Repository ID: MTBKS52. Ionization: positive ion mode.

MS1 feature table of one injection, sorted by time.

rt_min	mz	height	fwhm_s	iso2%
16.52	542.550	4.0e1	7	-
16.52	659.603	3.8e1	5	-
16.52	684.620	3.7e1	17	-
16.52	523.494	3.5e1	6	-
16.52	613.526	3.0e1	5	-
16.52	469.908	2.8e1	7	-
16.52	544.474	2.6e1	6	-
16.52	184.977	1.7e1	3	-
16.52	327.237	1.4e1	3	-
16.53	522.494	6.1e1	10	-
16.53	566.875	3.5e1	6	-
16.53	514.523	2.1e1	4	-
16.53	766.697	2.0e1	6	-
16.53	398.315	1.9e1	6	-
16.53	505.434	1.6e1	7	-
16.53	107.964	1.4e1	4	-
16.53	147.928	1.1e1	5	-
16.54	607.572	6.7e1	12	-
16.54	589.535	5.9e1	7	-
16.54	663.647	4.5e1	7	-
16.54	694.670	3.5e1	6	-
16.54	696.643	3.5e1	5	-
16.54	523.484	3.0e1	5	-
16.54	401.268	1.4e1	9	-
16.55	678.668	6.5e1	10	-
16.55	635.614	5.9e1	15	-
16.55	551.513	4.8e1	5	-
16.55	508.475	4.5e1	5	-
16.55	549.511	4.1e1	6	-
16.55	570.576	3.4e1	9	-
16.56	649.632	4.8e1	7	-
16.56	603.543	4.8e1	13	-
16.56	572.505	4.3e1	8	-
16.56	708.687	4.1e1	4	-
16.56	487.362	2.0e1	4	-
16.56	517.434	1.6e1	3	-
16.56	1199.730	1.3e1	3	-
16.56	105.955	1.1e1	10	-
16.57	565.540	5.8e1	13	-
16.57	546.486	4.6e1	9	-
16.57	575.518	4.1e1	7	-
16.57	555.557	3.5e1	7	-
16.57	471.329	1.7e1	5	-
16.57	139.984	1.1e1	4	-
16.57	534.491	6.0e1	9	-
16.57	605.567	5.9e1	4	-
16.57	656.588	5.6e1	10	-
16.57	561.494	4.7e1	29	-
16.57	520.476	4.4e1	13	-
16.57	617.425	3.1e1	4	-
16.57	710.624	2.6e1	4	-
16.57	906.791	2.5e1	6	-
16.58	616.559	6.7e1	8	-
16.58	660.610	6.6e1	5	-
16.58	597.591	4.4e1	5	-
16.58	589.543	4.1e1	4	-
16.58	583.586	3.6e1	10	-
16.58	111.014	3.4e1	8	-
16.58	469.917	3.2e1	5	-
16.58	129.983	2.6e1	4	-
16.58	571.467	2.3e1	4	-
16.59	688.657	4.9e1	6	-
16.59	146.979	4.2e1	21	-
16.59	482.445	2.7e1	4	-
16.59	726.670	1.7e1	4	-
16.60	659.614	4.4e1	8	-
16.60	558.483	3.7e1	5	-
16.60	756.712	1.8e1	5	-
16.61	702.656	4.6e1	4	-
16.61	682.612	3.4e1	4	-
16.61	533.479	3.2e1	4	-
16.61	597.486	2.2e1	4	-
16.62	676.659	6.4e1	5	-
16.62	548.507	6.3e1	5	-
16.62	661.629	4.8e1	5	-
16.62	539.523	4.2e1	9	-
16.62	569.560	3.8e1	5	-
16.62	744.692	2.1e1	5	-
16.62	763.503	1.5e1	4	-
16.62	569.434	9.8e0	6	-
16.62	652.646	6.1e1	4	-
16.62	609.593	5.9e1	8	-
16.62	585.484	3.4e1	6	-
16.62	129.986	3.1e1	6	-
16.62	719.702	2.0e1	5	-
16.62	812.736	1.1e1	3	-
16.63	588.530	6.2e1	7	-
16.63	702.668	5.1e1	7	-
16.63	560.494	4.7e1	4	-
16.63	551.517	4.4e1	7	-
16.63	115.082	4.0e1	12	-
16.63	716.680	3.7e1	5	-
16.63	689.651	2.7e1	6	-
16.63	136.020	1.7e1	6	-
16.64	496.477	4.2e1	7	-
16.64	586.522	4.2e1	6	-
16.64	634.861	3.0e1	3	-
16.64	143.065	2.6e1	3	-
16.64	355.273	2.2e1	4	-
16.65	630.570	6.5e1	7	-
16.65	605.560	5.3e1	3	-
16.65	525.519	3.0e1	6	-
16.65	484.479	2.5e1	7	-
16.65	710.645	2.4e1	3	-
16.65	341.258	1.8e1	4	-
16.65	786.767	1.1e1	6	-
16.66	676.648	6.4e1	10	-
16.66	619.569	5.6e1	4	-
16.66	510.491	4.8e1	5	-
16.66	694.703	4.2e1	5	-
16.66	553.539	3.7e1	3	-
16.66	498.892	3.5e1	2	-
16.66	353.291	3.1e1	3	-
16.66	514.517	2.7e1	4	-
16.66	530.446	2.1e1	3	-
16.67	610.616	6.5e1	9	-
16.67	718.690	4.4e1	5	-
16.67	714.649	3.5e1	5	-
16.67	703.671	3.0e1	6	-
16.67	709.731	1.7e1	5	-
16.68	591.545	6.0e1	16	-
16.68	647.597	5.2e1	6	-
16.68	645.588	4.8e1	7	-
16.68	655.585	3.8e1	3	-
16.68	597.606	3.4e1	5	-
16.68	559.475	3.1e1	6	-
16.68	279.151	2.9e1	4	-
16.68	638.639	6.0e1	5	-
16.68	362.919	5.7e1	12	-
16.68	612.168	4.4e1	11	-
16.68	546.480	4.2e1	6	-
16.68	506.461	3.4e1	6	-
16.68	532.478	3.0e1	4	-
16.68	492.441	2.1e1	4	-
16.68	615.123	2.0e1	5	-
16.68	504.435	1.8e1	6	-
16.69	621.601	6.7e1	11	-
16.69	635.604	5.3e1	5	-
16.69	575.518	4.6e1	5	-
16.69	700.643	4.3e1	7	-
16.69	601.529	3.8e1	5	-
16.69	613.163	2.0e1	6	-
16.70	783.561	6.3e1	4	-
16.70	611.609	3.8e1	7	-
16.70	500.503	2.7e1	5	-
16.70	326.867	2.4e1	5	-
16.70	107.964	1.6e1	9	-
16.70	327.240	1.5e1	5	-
16.71	129.983	2.8e1	4	-
16.71	838.814	2.2e1	10	-
16.71	542.450	1.6e1	5	-
16.71	283.216	1.5e1	12	-
16.72	666.655	5.2e1	4	-
16.72	512.500	3.8e1	3	-
16.72	734.745	3.2e1	5	-
16.72	523.486	2.9e1	4	-
16.72	746.710	2.6e1	4	-
16.72	443.328	2.4e1	4	-
16.72	421.324	2.2e1	6	-
16.72	570.473	2.2e1	7	-
16.72	513.505	2.1e1	4	-
16.72	741.851	1.6e1	4	-
16.72	502.433	1.3e1	3	-
16.73	614.543	5.9e1	3	-
16.73	385.272	1.5e1	5	-
16.73	658.614	6.0e1	9	-
16.73	674.635	5.9e1	9	-
16.73	628.574	4.8e1	3	-
16.73	659.600	4.4e1	6	-
16.73	544.480	2.4e1	6	-
16.73	401.931	2.1e1	5	-
16.73	103.957	1.8e1	3	-
16.73	505.427	1.5e1	4	-
16.74	704.674	4.7e1	4	-
16.74	670.614	4.4e1	11	-
16.74	569.562	3.8e1	8	-
16.74	698.643	3.5e1	6	-
16.75	560.501	5.3e1	15	-
16.75	566.875	4.7e1	14	-
16.75	549.492	4.3e1	6	-
16.75	699.647	2.7e1	3	-
16.75	544.466	2.6e1	5	-
16.76	633.595	6.5e1	18	-
16.76	548.498	6.3e1	5	-
16.76	567.553	6.0e1	3	-
16.76	572.503	3.6e1	5	-
16.76	671.608	3.6e1	8	-
16.76	732.710	3.3e1	4	-
16.76	558.487	3.3e1	7	-
16.76	511.487	2.9e1	8	-
16.76	518.449	2.7e1	3	-
16.77	678.665	6.4e1	5	-
16.77	686.637	4.3e1	3	-
16.77	687.651	4.2e1	4	-
16.77	494.456	3.5e1	11	-
16.77	624.173	2.6e1	4	-
16.77	383.302	1.1e1	5	-
16.78	591.553	6.1e1	10	-
16.78	661.622	6.0e1	4	-
16.78	688.651	6.0e1	10	-
